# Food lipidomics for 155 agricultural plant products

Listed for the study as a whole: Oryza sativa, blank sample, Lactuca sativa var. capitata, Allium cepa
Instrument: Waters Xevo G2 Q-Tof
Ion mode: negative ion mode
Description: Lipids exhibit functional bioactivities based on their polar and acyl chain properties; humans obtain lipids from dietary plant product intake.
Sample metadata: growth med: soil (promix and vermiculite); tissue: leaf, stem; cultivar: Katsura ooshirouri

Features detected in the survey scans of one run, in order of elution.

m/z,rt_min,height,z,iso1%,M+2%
293.2106,1.24,3.1e2,-,-,-
755.1915,1.24,4.9e2,-,-,-
134.0344,1.24,2.8e2,-,-,-
146.9658,1.24,2.6e2,-,-,-
318.7125,1.25,2.1e2,-,-,-
261.8928,1.26,5.2e2,-,-,-
297.8724,1.26,4.3e2,-,-,-
671.4708,1.26,2.3e2,-,-,-
142.8802,1.26,2.1e2,-,-,-
160.8436,1.27,3.7e2,-,-,-
293.2100,1.27,2.1e2,-,-,-
210.9482,1.27,1.9e2,-,-,-
669.4536,1.27,3.1e2,-,-,-
137.0089,1.28,2.7e2,-,-,-
320.7145,1.28,2.9e2,-,-,-
144.9225,1.28,2.2e2,-,-,-
255.8240,1.29,5.8e2,-,-,-
223.8398,1.29,2.9e2,-,-,-
225.8008,1.29,2.5e2,-,-,-
153.8693,1.29,2.3e2,-,-,-
195.8142,1.29,5.3e2,-,-,-
303.9405,1.29,2.5e2,-,-,-
148.0531,1.29,2.1e2,-,-,-
243.8973,1.30,2.4e2,-,-,-
311.1628,1.30,3.1e2,-,-,-
299.8629,1.31,3.6e2,-,-,-
142.8814,1.31,2.1e2,-,-,-
261.8951,1.32,4.9e2,-,-,-
562.3116,1.32,4.6e2,-,-,-
259.8175,1.32,3.1e2,-,-,-
162.8397,1.33,3.0e2,-,-,-
669.4475,1.33,2.6e2,-,-,-
263.8940,1.34,3.7e2,-,-,-
199.8046,1.34,3.2e2,-,-,-
195.8126,1.35,7.0e2,-,-,-
158.9757,1.35,5.6e2,-,-,-
341.9114,1.35,3.6e2,-,-,-
755.1798,1.36,4.0e2,1,53,-
134.8969,1.36,2.5e2,-,-,-
137.0108,1.36,2.3e2,-,-,-
106.0409,1.36,4.4e2,-,-,-
101.9326,1.36,2.5e2,-,-,-
322.7195,1.36,4.2e2,-,-,-
303.9404,1.36,4.0e2,-,-,-
187.8603,1.36,2.4e2,-,-,-
121.0380,1.36,2.2e2,-,-,-
297.8693,1.37,4.4e2,-,-,-
199.8083,1.38,4.2e2,-,-,-
755.1662,1.38,2.9e2,-,-,-
261.8905,1.38,2.5e2,-,-,-
562.3099,1.38,4.4e2,-,-,-
124.0536,1.39,2.2e2,-,-,-
134.0361,1.39,2.6e2,-,-,-
123.0577,1.39,2.1e2,-,-,-
320.7149,1.39,2.0e2,-,-,-
125.8737,1.40,2.1e2,-,-,-
160.8435,1.40,3.2e2,-,-,-
210.9507,1.41,3.3e2,-,-,-
121.0435,1.41,2.5e2,-,-,-
562.3192,1.41,4.1e2,-,-,-
259.8242,1.41,2.7e2,-,-,-
324.7123,1.42,2.6e2,-,-,-
120.0550,1.42,2.0e2,-,-,-
127.8712,1.42,1.9e2,-,-,-
142.8828,1.43,2.6e2,-,-,-
341.9096,1.43,2.4e2,-,-,-
136.0536,1.43,2.9e2,-,-,-
261.8980,1.44,3.4e2,-,-,-
320.7219,1.44,4.3e2,-,-,-
200.8571,1.44,2.6e2,-,-,-
187.8645,1.44,2.2e2,-,-,-
324.7150,1.45,3.1e2,-,-,-
263.8901,1.45,2.6e2,-,-,-
144.9231,1.46,2.9e2,-,-,-
297.8625,1.46,2.9e2,-,-,-
259.8172,1.46,2.3e2,-,-,-
199.8067,1.47,3.9e2,-,-,-
341.9108,1.47,2.8e2,-,-,-
341.0485,1.49,2.4e2,-,-,-
134.0365,1.49,2.0e2,-,-,-
299.8666,1.49,4.3e2,-,-,-
755.1893,1.49,3.6e2,-,-,-
160.8431,1.49,3.2e2,-,-,-
142.8852,1.50,2.4e2,-,-,-
324.7137,1.50,1.9e2,-,-,-
513.3038,1.52,2.6e2,-,-,-
576.3088,1.52,2.5e2,-,-,-
101.9392,1.52,2.4e2,-,-,-
199.8073,1.52,4.4e2,-,-,-
560.3210,1.52,4.2e2,-,-,-
134.8981,1.52,2.4e2,-,-,-
144.8815,1.53,3.0e2,-,-,-
297.8736,1.53,3.0e2,-,-,-
549.2823,1.53,2.8e2,-,-,-
243.9041,1.54,4.1e2,-,-,-
223.8399,1.54,3.2e2,-,-,-
255.8247,1.54,5.9e2,-,-,-
257.8195,1.54,5.8e2,-,-,-
755.1902,1.54,4.8e2,-,-,-
322.7152,1.54,4.0e2,-,-,-
